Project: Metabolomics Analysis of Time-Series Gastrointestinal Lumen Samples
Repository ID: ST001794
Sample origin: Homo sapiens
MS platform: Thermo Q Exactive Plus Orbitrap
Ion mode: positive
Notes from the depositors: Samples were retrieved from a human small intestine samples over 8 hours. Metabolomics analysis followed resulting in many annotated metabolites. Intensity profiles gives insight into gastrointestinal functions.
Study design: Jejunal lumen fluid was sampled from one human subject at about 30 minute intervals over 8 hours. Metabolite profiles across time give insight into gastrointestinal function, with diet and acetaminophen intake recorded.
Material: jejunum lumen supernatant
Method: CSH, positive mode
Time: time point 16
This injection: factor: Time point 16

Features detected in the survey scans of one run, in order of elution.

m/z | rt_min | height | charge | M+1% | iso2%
281.082 | 0.75 | 2.2e5 | - | - | -
498.381 | 0.75 | 2.1e5 | - | - | -
400.307 | 0.75 | 2.1e5 | - | - | -
282.244 | 0.75 | 1.8e5 | - | - | -
361.287 | 0.75 | 1.7e5 | - | - | -
290.270 | 0.75 | 1.4e5 | - | - | -
374.292 | 0.76 | 6.8e5 | - | - | -
316.286 | 0.76 | 6.7e5 | - | - | -
371.328 | 0.76 | 6.1e5 | - | - | -
272.259 | 0.76 | 5.7e5 | - | - | -
337.237 | 0.76 | 5.3e5 | - | - | -
135.102 | 0.76 | 5.3e5 | 1 | 10 | -
492.311 | 0.76 | 5.0e5 | - | - | -
135.117 | 0.76 | 4.9e5 | - | - | -
379.297 | 0.76 | 4.7e5 | 1 | 24 | -
297.244 | 0.76 | 4.0e5 | - | - | -
464.339 | 0.76 | 4.0e5 | - | - | -
219.175 | 0.76 | 2.9e5 | - | - | -
295.228 | 0.76 | 2.5e5 | - | - | -
335.221 | 0.76 | 2.3e5 | - | - | -
357.149 | 0.76 | 2.3e5 | - | - | -
436.307 | 0.76 | 2.2e5 | - | - | -
510.381 | 0.76 | 2.1e5 | - | - | -
324.291 | 0.76 | 1.9e5 | - | - | -
348.328 | 0.76 | 1.8e5 | - | - | -
359.327 | 0.76 | 1.4e5 | - | - | -
367.334 | 0.76 | 1.3e5 | - | - | -
269.130 | 0.76 | 1.2e5 | - | - | -
123.081 | 0.76 | 1.2e5 | - | - | -
201.164 | 0.76 | 1.2e5 | - | - | -
376.307 | 0.77 | 8.3e5 | - | - | -
298.275 | 0.77 | 4.9e5 | - | - | -
350.255 | 0.77 | 3.6e5 | 1 | 11 | -
280.265 | 0.77 | 3.2e5 | - | - | -
302.142 | 0.77 | 1.9e5 | - | - | -
343.333 | 0.77 | 1.8e5 | - | - | -
296.260 | 0.77 | 1.8e5 | - | - | -
522.285 | 0.77 | 1.4e5 | - | - | -
302.307 | 0.77 | 1.3e5 | - | - | -
282.906 | 0.79 | 1.2e5 | - | - | -
288.923 | 0.80 | 4.6e5 | - | - | -
125.987 | 0.80 | 2.4e5 | - | - | -
226.952 | 0.80 | 1.8e5 | - | - | -
196.162 | 0.80 | 1.5e5 | - | - | -
356.911 | 0.80 | 1.4e5 | - | - | -
220.935 | 0.81 | 2.8e5 | - | - | -
135.102 | 0.81 | 5.4e5 | - | - | -
278.894 | 0.81 | 1.6e5 | - | - | -
479.298 | 0.83 | 1.3e5 | - | - | -
412.307 | 0.84 | 7.7e5 | 1 | 21 | -
135.102 | 0.84 | 5.2e5 | - | - | -
699.359 | 0.86 | 4.8e5 | 1 | 38 | -
353.270 | 0.86 | 2.6e5 | 1 | 25 | -
360.313 | 0.86 | 2.6e5 | 1 | 11 | -
332.281 | 0.86 | 1.7e5 | - | - | -
167.013 | 0.87 | 1.5e5 | - | - | -
376.307 | 0.87 | 1.3e5 | - | - | -
438.323 | 0.88 | 2.0e5 | 1 | 29 | -
196.160 | 0.88 | 1.3e5 | - | - | -
135.102 | 0.89 | 4.9e5 | - | - | -
298.275 | 0.89 | 3.3e5 | 1 | 21 | -
371.328 | 0.89 | 1.2e5 | - | - | -
270.317 | 0.90 | 1.6e5 | - | - | -
304.301 | 0.91 | 5.4e5 | 1 | 21 | -
327.079 | 0.91 | 1.8e5 | - | - | -
325.239 | 0.91 | 3.6e5 | 1 | 22 | -
540.308 | 0.91 | 2.4e5 | 1 | 42 | -
372.137 | 0.91 | 1.3e5 | 1 | 23 | -
307.228 | 0.92 | 1.6e5 | - | - | -
414.323 | 0.94 | 3.6e5 | 1 | 19 | -
214.106 | 0.94 | 3.2e5 | - | - | -
421.292 | 0.94 | 1.3e5 | - | - | -
139.124 | 0.95 | 5.2e5 | - | - | -
214.031 | 0.95 | 3.5e5 | - | - | -
490.293 | 0.95 | 1.2e5 | - | - | -
440.339 | 0.95 | 1.2e5 | - | - | -
135.102 | 0.96 | 5.4e5 | - | - | -
219.196 | 0.97 | 4.6e5 | 1 | 12 | -
236.223 | 0.98 | 3.3e5 | 1 | 9 | -
316.286 | 0.98 | 3.2e5 | 1 | 24 | -
146.981 | 0.98 | 1.3e5 | - | - | -
135.102 | 0.99 | 5.0e5 | - | - | -
214.071 | 0.99 | 2.2e5 | - | - | -
312.291 | 1.00 | 1.7e5 | 1 | 15 | -
371.164 | 1.00 | 1.6e5 | - | - | -
200.202 | 1.02 | 2.9e5 | 1 | 9 | -
384.312 | 1.02 | 2.7e5 | 1 | 31 | -
408.397 | 1.02 | 2.5e5 | - | - | -
438.360 | 1.02 | 2.0e5 | - | - | -
200.075 | 1.02 | 1.7e5 | - | - | -
517.312 | 1.03 | 2.4e5 | - | - | -
196.181 | 1.03 | 1.6e5 | - | - | -
466.391 | 1.03 | 1.2e5 | - | - | -
198.197 | 1.03 | 1.2e5 | - | - | -
198.177 | 1.04 | 2.7e5 | - | - | -
446.328 | 1.04 | 2.0e5 | - | - | -
214.035 | 1.05 | 5.2e5 | - | - | -
1268.709 | 1.05 | 4.6e5 | 1 | 70 | 37
480.311 | 1.05 | 4.4e5 | - | - | -
142.083 | 1.05 | 2.7e5 | - | - | -
329.317 | 1.05 | 2.5e5 | - | - | -
512.337 | 1.05 | 2.4e5 | - | - | -
187.058 | 1.05 | 2.0e5 | - | - | -
516.308 | 1.05 | 8.9e5 | - | - | -
490.355 | 1.05 | 6.0e5 | 1 | 48 | -
1194.695 | 1.05 | 4.5e5 | 1 | 49 | -
369.349 | 1.05 | 4.1e5 | 1 | 38 | -
480.355 | 1.05 | 4.0e5 | 1 | 19 | -
238.254 | 1.05 | 3.2e5 | - | - | -
315.197 | 1.05 | 2.9e5 | 1 | 19 | -
142.997 | 1.05 | 2.3e5 | - | - | -
142.086 | 1.05 | 2.3e5 | - | - | -
123.579 | 1.05 | 2.1e5 | - | - | -
394.297 | 1.05 | 1.7e5 | - | - | -
250.254 | 1.05 | 1.7e5 | - | - | -
722.415 | 1.05 | 1.5e5 | - | - | -
123.582 | 1.05 | 1.4e5 | - | - | -
386.328 | 1.06 | 7.5e5 | 1 | 25 | -
267.173 | 1.06 | 3.7e5 | - | - | -
517.339 | 1.07 | 8.8e5 | 1 | 27 | -
763.346 | 1.07 | 8.4e5 | 1 | 33 | -
358.296 | 1.07 | 3.6e5 | - | - | -
491.327 | 1.07 | 3.0e5 | - | - | -
785.328 | 1.07 | 3.0e5 | - | - | -
175.345 | 1.07 | 2.8e5 | - | - | -
784.435 | 1.07 | 2.7e5 | - | - | -
800.591 | 1.07 | 2.5e5 | - | - | -
702.473 | 1.07 | 2.4e5 | - | - | -
544.117 | 1.07 | 1.7e5 | - | - | -
770.365 | 1.07 | 1.7e5 | - | - | -
175.591 | 1.07 | 1.7e5 | - | - | -
200.193 | 1.07 | 1.6e5 | - | - | -
524.301 | 1.07 | 1.5e5 | - | - | -
723.428 | 1.07 | 1.5e5 | - | - | -
661.382 | 1.07 | 9.0e5 | 1 | 40 | -
136.083 | 1.07 | 6.4e5 | - | - | -
174.102 | 1.07 | 6.1e5 | - | - | -
353.270 | 1.07 | 5.4e5 | - | - | -
236.168 | 1.07 | 5.2e5 | - | - | -
214.149 | 1.07 | 5.1e5 | - | - | -
136.086 | 1.07 | 4.7e5 | - | - | -
175.340 | 1.07 | 4.1e5 | - | - | -
174.106 | 1.07 | 4.1e5 | - | - | -
1374.804 | 1.07 | 3.8e5 | 1 | 67 | -
184.074 | 1.07 | 3.4e5 | - | - | -
727.371 | 1.07 | 2.3e5 | - | - | -
174.353 | 1.07 | 2.2e5 | - | - | -
136.334 | 1.07 | 2.0e5 | - | - | -
544.579 | 1.07 | 1.6e5 | - | - | -
136.337 | 1.07 | 1.2e5 | - | - | -
174.357 | 1.07 | 1.2e5 | - | - | -
560.382 | 1.08 | 8.9e5 | 1 | 39 | -
1220.709 | 1.08 | 7.0e5 | 1 | 44 | 30
130.083 | 1.08 | 3.4e5 | - | - | -
416.338 | 1.08 | 2.6e5 | - | - | -
388.214 | 1.08 | 2.5e5 | - | - | -
130.086 | 1.08 | 2.4e5 | - | - | -
304.177 | 1.08 | 1.3e5 | - | - | -
135.102 | 1.09 | 6.0e5 | - | - | -
139.124 | 1.09 | 5.7e5 | - | - | -
214.110 | 1.09 | 2.3e5 | - | - | -
163.076 | 1.09 | 2.1e5 | - | - | -
769.363 | 1.10 | 3.5e5 | - | - | -
354.275 | 1.10 | 1.3e5 | - | - | -
214.103 | 1.11 | 8.1e5 | - | - | -
214.031 | 1.11 | 4.2e5 | - | - | -
640.348 | 1.11 | 4.2e5 | 1 | 27 | -
548.345 | 1.11 | 4.1e5 | 1 | 45 | -
285.163 | 1.11 | 1.7e5 | - | - | -
313.145 | 1.14 | 7.6e5 | 1 | 21 | -
300.291 | 1.14 | 6.5e5 | 1 | 19 | -
214.106 | 1.14 | 3.0e5 | - | - | -
335.127 | 1.14 | 2.5e5 | 1 | 29 | -
322.273 | 1.14 | 2.0e5 | - | - | -
330.221 | 1.14 | 1.4e5 | - | - | -
279.233 | 1.14 | 1.3e5 | - | - | -
356.911 | 1.14 | 1.3e5 | - | - | -
144.983 | 1.14 | 2.5e5 | - | - | -
436.344 | 1.14 | 2.3e5 | - | - | -
328.286 | 1.16 | 4.7e5 | 1 | 25 | -
504.308 | 1.16 | 3.5e5 | 1 | 31 | -
717.348 | 1.16 | 2.4e5 | - | - | -
242.122 | 1.16 | 1.8e5 | - | - | -
214.031 | 1.17 | 4.3e5 | - | - | -
485.289 | 1.17 | 3.6e5 | 1 | 27 | -
374.328 | 1.17 | 2.1e5 | - | - | -
467.279 | 1.17 | 1.6e5 | - | - | -
699.428 | 1.17 | 1.4e5 | - | - | -
242.285 | 1.17 | 1.4e5 | - | - | -
297.205 | 1.17 | 1.4e5 | - | - | -
1220.708 | 1.17 | 2.9e5 | 1 | 53 | -
508.342 | 1.17 | 2.6e5 | 1 | 33 | -
343.333 | 1.17 | 1.1e5 | - | - | -
295.228 | 1.18 | 2.6e5 | - | - | -
592.340 | 1.18 | 2.2e5 | 1 | 39 | -
447.349 | 1.18 | 1.6e5 | - | - | -
466.295 | 1.19 | 7.5e5 | 1 | 25 | -
340.284 | 1.19 | 6.3e5 | 1 | 23 | -
130.083 | 1.19 | 3.0e5 | - | - | -
610.312 | 1.19 | 1.9e5 | 1 | 26 | -
130.086 | 1.19 | 1.9e5 | - | - | -
277.217 | 1.19 | 1.9e5 | - | - | -
538.460 | 1.19 | 1.7e5 | 1 | 29 | -
269.249 | 1.19 | 1.7e5 | - | - | -
558.298 | 1.19 | 1.5e5 | - | - | -
124.087 | 1.19 | 1.3e5 | - | - | -
434.268 | 1.20 | 1.2e5 | - | - | -
139.123 | 1.21 | 5.6e5 | - | - | -
214.075 | 1.21 | 3.5e5 | - | - | -
214.151 | 1.21 | 3.1e5 | - | - | -
214.081 | 1.21 | 8.0e5 | - | - | -
478.295 | 1.21 | 8.0e5 | 1 | 22 | -
397.296 | 1.21 | 1.2e5 | - | - | -
213.229 | 1.21 | 1.2e5 | - | - | -
399.252 | 1.22 | 2.1e5 | 1 | 30 | -
458.350 | 1.22 | 1.1e5 | 1 | 47 | -
324.218 | 1.23 | 7.7e5 | 1 | 19 | -
279.160 | 1.23 | 7.0e5 | 1 | 22 | -
301.142 | 1.24 | 3.9e5 | - | - | -
442.354 | 1.24 | 3.4e5 | 1 | 29 | -
502.376 | 1.24 | 1.2e5 | - | - | -
258.280 | 1.25 | 5.9e5 | 1 | 18 | -
484.329 | 1.25 | 2.7e5 | 1 | 31 | -
440.339 | 1.25 | 1.8e5 | - | - | -
205.087 | 1.25 | 1.2e5 | - | - | -
472.344 | 1.25 | 3.0e5 | 1 | 31 | -
292.286 | 1.26 | 7.0e5 | 1 | 22 | -
135.102 | 1.26 | 5.0e5 | - | - | -
269.210 | 1.26 | 3.0e5 | - | - | -
188.055 | 1.26 | 1.7e5 | - | - | -
264.254 | 1.27 | 5.6e5 | 1 | 15 | -
308.281 | 1.27 | 2.3e5 | - | - | -
576.413 | 1.27 | 1.2e5 | - | - | -
291.254 | 1.28 | 2.7e5 | - | - | -
636.327 | 1.28 | 1.9e5 | 1 | 30 | -
391.247 | 1.28 | 1.6e5 | - | - | -
196.160 | 1.28 | 1.4e5 | - | - | -
488.360 | 1.28 | 1.3e5 | - | - | -
136.590 | 1.28 | 1.2e5 | - | - | -
508.342 | 1.29 | 6.6e5 | 1 | 34 | 6
539.321 | 1.29 | 2.5e5 | - | - | -
136.587 | 1.29 | 1.9e5 | - | - | -
258.099 | 1.29 | 1.4e5 | - | - | -
314.306 | 1.29 | 1.2e5 | - | - | -
672.419 | 1.29 | 7.0e5 | 1 | 40 | -
677.374 | 1.29 | 5.7e5 | 1 | 32 | -
142.004 | 1.29 | 2.6e5 | - | - | -
584.313 | 1.29 | 1.5e5 | - | - | -
622.382 | 1.29 | 1.4e5 | 1 | 27 | -
534.365 | 1.30 | 1.3e5 | 1 | 22 | -
488.277 | 1.31 | 6.2e5 | 1 | 28 | -
510.259 | 1.31 | 3.8e5 | 1 | 24 | -
386.328 | 1.31 | 2.3e5 | - | - | -
464.360 | 1.31 | 1.9e5 | - | - | -
228.106 | 1.31 | 1.3e5 | - | - | -
578.246 | 1.31 | 1.3e5 | - | - | -
282.280 | 1.32 | 7.6e5 | 1 | 23 | -
322.273 | 1.32 | 7.1e5 | 1 | 17 | -
448.343 | 1.32 | 2.1e5 | - | - | -
351.275 | 1.32 | 2.0e5 | - | - | -
498.380 | 1.32 | 1.7e5 | - | - | -
392.289 | 1.32 | 1.5e5 | - | - | -
586.311 | 1.32 | 1.2e5 | - | - | -
135.102 | 1.32 | 4.9e5 | - | - | -
351.339 | 1.32 | 3.4e5 | 1 | 31 | -
571.361 | 1.32 | 1.4e5 | - | - | -
196.162 | 1.32 | 1.2e5 | - | - | -
214.036 | 1.33 | 3.5e5 | - | - | -
343.333 | 1.33 | 2.6e5 | 1 | 14 | -
214.116 | 1.33 | 1.3e5 | - | - | -
312.255 | 1.34 | 2.9e5 | 1 | 13 | -
616.348 | 1.34 | 2.7e5 | 1 | 33 | -
340.286 | 1.35 | 3.6e5 | 1 | 27 | -
214.144 | 1.35 | 3.5e5 | - | - | -
317.210 | 1.35 | 2.4e5 | 1 | 14 | -
444.334 | 1.36 | 7.6e5 | 1 | 26 | -
428.339 | 1.36 | 5.1e5 | 1 | 27 | -
383.280 | 1.36 | 1.9e5 | 1 | 15 | -
488.360 | 1.36 | 1.9e5 | 1 | 28 | -
280.265 | 1.36 | 1.8e5 | - | - | -
361.236 | 1.36 | 1.7e5 | - | - | -
320.257 | 1.36 | 1.7e5 | - | - | -
472.365 | 1.36 | 1.4e5 | - | - | -
227.128 | 1.36 | 1.2e5 | - | - | -
288.923 | 1.36 | 4.7e5 | - | - | -
220.935 | 1.36 | 3.2e5 | - | - | -
356.911 | 1.36 | 1.8e5 | - | - | -
405.263 | 1.36 | 1.3e5 | - | - | -
226.952 | 1.37 | 2.4e5 | - | - | -
278.894 | 1.37 | 1.5e5 | - | - | -
399.360 | 1.37 | 1.3e5 | - | - | -
142.004 | 1.38 | 3.1e5 | - | - | -
597.280 | 1.39 | 1.8e5 | - | - | -
196.181 | 1.39 | 1.6e5 | - | - | -
196.179 | 1.39 | 1.5e5 | - | - | -
450.360 | 1.39 | 1.5e5 | - | - | -
198.197 | 1.39 | 1.3e5 | - | - | -
561.377 | 1.40 | 8.5e5 | - | - | -
607.309 | 1.40 | 4.3e5 | 1 | 33 | -
601.292 | 1.40 | 2.8e5 | - | - | -
604.444 | 1.40 | 2.7e5 | - | - | -
134.828 | 1.40 | 2.0e5 | - | - | -
669.280 | 1.40 | 1.4e5 | - | - | -
677.374 | 1.41 | 8.2e5 | 1 | 32 | -
499.328 | 1.41 | 7.6e5 | 1 | 35 | -
517.339 | 1.41 | 7.6e5 | - | - | -
135.102 | 1.41 | 6.3e5 | - | - | -
245.227 | 1.41 | 6.0e5 | 1 | 8 | -
618.460 | 1.41 | 3.3e5 | - | - | -
133.589 | 1.41 | 1.9e5 | - | - | -
548.382 | 1.41 | 1.9e5 | - | - | -
331.286 | 1.41 | 1.3e5 | - | - | -
302.307 | 1.41 | 1.3e5 | - | - | -
133.592 | 1.41 | 1.2e5 | - | - | -
439.366 | 1.42 | 1.4e5 | - | - | -
214.031 | 1.43 | 3.5e5 | - | - | -
1060.670 | 1.43 | 3.5e5 | - | - | -
554.396 | 1.43 | 1.9e5 | - | - | -
339.291 | 1.43 | 6.8e5 | - | - | -
478.330 | 1.43 | 6.3e5 | - | - | -
214.147 | 1.43 | 5.5e5 | - | - | -
493.303 | 1.43 | 4.7e5 | - | - | -
540.379 | 1.43 | 3.3e5 | - | - | -
1024.157 | 1.43 | 3.1e5 | 2 | 123 | -
151.097 | 1.43 | 2.6e5 | - | - | -
265.253 | 1.43 | 2.5e5 | - | - | -
129.578 | 1.43 | 2.0e5 | - | - | -
581.298 | 1.43 | 1.8e5 | - | - | -
129.581 | 1.43 | 1.6e5 | - | - | -
515.314 | 1.44 | 6.9e5 | 2 | 57 | -
499.408 | 1.44 | 5.4e5 | - | - | -
1027.168 | 1.44 | 5.3e5 | - | - | -
497.544 | 1.44 | 5.1e5 | - | - | -
762.982 | 1.44 | 4.2e5 | 2 | 80 | -
412.344 | 1.44 | 4.1e5 | - | - | -
130.590 | 1.44 | 3.5e5 | - | - | -
1044.644 | 1.44 | 3.0e5 | - | - | -
497.136 | 1.44 | 3.0e5 | - | - | -
124.584 | 1.44 | 2.2e5 | - | - | -
599.442 | 1.44 | 1.9e5 | - | - | -
184.074 | 1.45 | 7.0e5 | - | - | -
130.587 | 1.45 | 5.7e5 | - | - | -
479.335 | 1.45 | 4.3e5 | - | - | -
1508.990 | 1.45 | 4.0e5 | 1 | 84 | -
1261.322 | 1.45 | 3.6e5 | 2 | 78 | -
368.281 | 1.45 | 3.1e5 | - | - | -
799.984 | 1.45 | 2.9e5 | - | - | -
1011.150 | 1.45 | 1.8e5 | - | - | -
124.587 | 1.45 | 1.5e5 | - | - | -
125.000 | 1.45 | 1.4e5 | - | - | -
580.294 | 1.46 | 3.7e5 | - | - | -
499.388 | 1.46 | 1.3e5 | - | - | -
779.501 | 1.46 | 2.7e5 | - | - | -
1016.668 | 1.46 | 2.1e5 | - | - | -
231.124 | 1.46 | 1.2e5 | - | - | -
454.295 | 1.47 | 8.9e5 | 1 | 21 | -
586.312 | 1.48 | 8.6e5 | 1 | 21 | -
304.180 | 1.48 | 4.1e5 | - | - | -
214.110 | 1.48 | 2.3e5 | - | - | -
412.308 | 1.48 | 2.1e5 | - | - | -
447.348 | 1.48 | 1.7e5 | - | - | -
654.299 | 1.49 | 1.5e5 | - | - | -
302.307 | 1.49 | 7.0e5 | 1 | 27 | -
510.277 | 1.49 | 2.6e5 | 1 | 32 | -
394.318 | 1.49 | 1.8e5 | - | - | -
716.269 | 1.49 | 1.4e5 | - | - | -
576.283 | 1.49 | 1.4e5 | - | - | -
572.373 | 1.50 | 3.0e5 | 1 | 44 | -
297.244 | 1.50 | 2.8e5 | - | - | -
324.289 | 1.50 | 1.3e5 | - | - | -
342.302 | 1.51 | 2.8e5 | 1 | 16 | -
279.233 | 1.51 | 2.3e5 | - | - | -
196.180 | 1.51 | 1.4e5 | - | - | -
436.344 | 1.52 | 1.6e5 | 1 | 22 | 92
414.184 | 1.52 | 1.3e5 | - | - | -
355.286 | 1.52 | 6.5e5 | 1 | 25 | -
562.397 | 1.52 | 5.2e5 | 1 | 29 | -
263.238 | 1.52 | 3.7e5 | - | - | -
510.357 | 1.52 | 2.8e5 | 1 | 37 | -
555.296 | 1.52 | 2.0e5 | - | - | -
607.309 | 1.52 | 1.8e5 | - | - | -
350.255 | 1.52 | 1.6e5 | - | - | -
517.339 | 1.52 | 1.5e5 | - | - | -
337.275 | 1.52 | 1.3e5 | - | - | -
245.228 | 1.52 | 1.1e5 | - | - | -
435.273 | 1.53 | 1.5e5 | - | - | -
196.162 | 1.53 | 1.2e5 | - | - | -
196.181 | 1.55 | 1.5e5 | - | - | -
515.321 | 1.55 | 2.1e5 | - | - | -
141.139 | 1.55 | 1.7e5 | - | - | -
431.386 | 1.55 | 1.2e5 | - | - | -
143.155 | 1.55 | 1.2e5 | - | - | -
450.359 | 1.56 | 1.8e5 | - | - | -
296.260 | 1.56 | 1.5e5 | - | - | -
200.193 | 1.56 | 1.4e5 | - | - | -
400.334 | 1.56 | 1.4e5 | - | - | -
357.301 | 1.56 | 1.4e5 | - | - | -
583.327 | 1.56 | 1.3e5 | - | - | -
135.081 | 1.56 | 1.3e5 | - | - | -
198.197 | 1.56 | 1.2e5 | - | - | -
